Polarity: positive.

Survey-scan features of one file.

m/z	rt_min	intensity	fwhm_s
523.470	15.69	3.0e1	9
441.272	15.69	2.2e1	7
643.552	15.69	2.0e1	4
138.981	15.69	1.8e1	8
512.486	15.70	3.2e1	7
535.462	15.70	2.8e1	4
570.561	15.70	2.5e1	11
587.493	15.70	2.5e1	12
101.512	15.70	2.4e1	20
597.567	15.70	2.3e1	8
911.435	15.70	1.9e1	6
1005.484	15.70	1.6e1	4
554.529	15.71	6.5e1	10
602.517	15.71	5.4e1	9
584.577	15.71	2.3e1	4
604.540	15.72	7.0e1	21
624.595	15.72	4.7e1	6
630.544	15.72	4.7e1	12
560.474	15.72	4.4e1	4
186.981	15.72	3.6e1	9
597.578	15.72	2.8e1	5
691.633	15.72	2.5e1	4
117.967	15.72	1.5e1	4
576.505	15.73	6.9e1	5
628.532	15.73	3.5e1	9
586.485	15.73	2.9e1	5
215.125	15.73	1.7e1	6
229.136	15.73	1.4e1	3
551.496	15.74	4.2e1	4
633.565	15.74	3.4e1	4
583.555	15.74	2.9e1	5
145.951	15.74	2.6e1	7
839.442	15.74	1.5e1	5
365.253	15.75	7.6e1	7
586.498	15.75	3.7e1	8
142.992	15.75	2.8e1	7
442.275	15.75	1.7e1	6
540.517	15.75	7.0e1	22
648.595	15.75	6.7e1	17
579.526	15.75	5.6e1	17
